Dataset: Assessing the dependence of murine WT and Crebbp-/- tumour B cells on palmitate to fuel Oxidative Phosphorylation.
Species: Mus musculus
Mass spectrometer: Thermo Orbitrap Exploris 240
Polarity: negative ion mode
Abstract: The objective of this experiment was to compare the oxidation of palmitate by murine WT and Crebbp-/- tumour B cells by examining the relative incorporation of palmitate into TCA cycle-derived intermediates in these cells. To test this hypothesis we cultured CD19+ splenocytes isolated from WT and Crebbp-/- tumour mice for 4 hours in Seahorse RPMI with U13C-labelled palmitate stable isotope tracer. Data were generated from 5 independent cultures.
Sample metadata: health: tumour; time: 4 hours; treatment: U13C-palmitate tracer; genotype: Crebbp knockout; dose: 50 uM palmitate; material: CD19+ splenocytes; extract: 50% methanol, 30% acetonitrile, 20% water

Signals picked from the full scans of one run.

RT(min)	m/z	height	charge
7.75	185.042	4.8e4	-
7.75	298.047	4.3e4	-
7.75	385.146	4.0e4	-
7.75	286.010	4.0e4	-
7.76	167.044	7.5e5	-
7.76	154.062	4.7e5	1
7.76	397.004	1.1e5	-
7.76	183.018	6.2e4	-
7.76	481.152	4.2e4	-
7.78	313.101	1.5e5	-
7.78	692.252	1.5e5	1
7.78	664.118	1.3e5	1
7.78	320.026	1.2e5	-
7.78	265.021	7.4e4	-
7.78	460.110	7.3e4	-
7.78	540.175	5.0e4	-
7.78	203.021	4.6e4	-
7.79	524.201	5.7e5	1
7.79	145.057	1.5e5	-
7.79	329.078	1.0e5	-
7.79	308.057	7.6e4	-
7.79	649.216	7.5e4	-
7.79	670.257	7.2e4	1
7.79	497.138	7.0e4	-
7.79	686.235	6.4e4	-
7.81	481.164	5.2e5	1
7.81	459.170	3.1e5	1
7.81	475.147	2.4e5	1
7.81	567.238	2.0e5	1
7.81	329.087	1.7e5	-
7.81	74.025	1.5e5	-
7.81	345.023	1.5e5	-
7.81	735.289	1.2e5	1
7.81	328.128	1.2e5	-
7.81	627.221	9.5e4	-
7.81	643.198	7.5e4	-
7.81	423.001	6.7e4	-
7.81	538.101	5.1e4	-
7.81	125.036	4.1e4	-
7.83	127.051	6.8e5	1
7.83	150.079	8.0e4	-
7.83	336.898	7.4e4	-
7.83	496.109	5.6e4	-
7.83	126.020	4.3e4	-
7.83	143.046	4.2e4	-
7.84	146.059	1.9e5	-
7.84	109.041	8.5e4	-
7.84	327.013	5.5e4	-
7.84	613.205	4.2e4	-
7.84	635.200	4.0e4	-
7.86	514.107	5.4e5	1
7.86	467.148	2.1e5	1
7.86	445.154	1.2e5	-
7.86	725.195	1.2e5	1
7.86	461.131	9.8e4	-
7.86	243.039	4.9e4	-
7.86	676.141	4.3e4	-
7.86	530.081	4.3e4	-
7.87	510.185	2.0e5	1
7.87	682.158	1.0e5	1
7.87	315.071	6.8e4	-
7.87	678.236	6.3e4	-
7.87	768.232	5.8e4	-
7.87	660.163	4.6e4	-
7.87	553.222	4.3e4	-
7.89	113.036	6.7e5	1
7.89	277.115	3.2e5	1
7.89	114.020	2.9e5	-
7.89	195.051	2.4e5	-
7.89	492.125	2.3e5	1
7.89	487.178	5.9e4	-
7.89	315.062	4.6e4	-
7.90	342.134	5.7e5	1
7.90	557.144	5.4e5	1
7.90	314.097	1.6e5	1
7.90	263.100	1.2e5	-
7.90	95.025	9.1e4	-
7.90	453.133	8.2e4	-
7.90	316.104	7.5e4	-
7.90	711.179	6.8e4	-
7.90	668.142	6.3e4	-
7.90	520.021	6.3e4	-
7.90	132.043	5.4e4	-
7.90	431.138	5.3e4	-
7.90	299.085	5.3e4	-
7.90	97.041	5.3e4	-
7.90	321.079	5.2e4	-
7.90	528.007	4.2e4	-
7.90	450.029	4.2e4	-
7.90	241.072	3.9e4	-
7.92	305.011	4.1e5	-
7.92	285.082	3.4e5	-
7.92	500.091	2.8e5	1
7.92	693.119	2.6e5	1
7.92	424.033	2.4e5	-
7.92	347.053	1.5e5	-
7.92	715.101	1.3e5	-
7.92	478.109	9.1e4	-
7.92	496.169	5.8e4	-
7.92	502.010	5.2e4	-
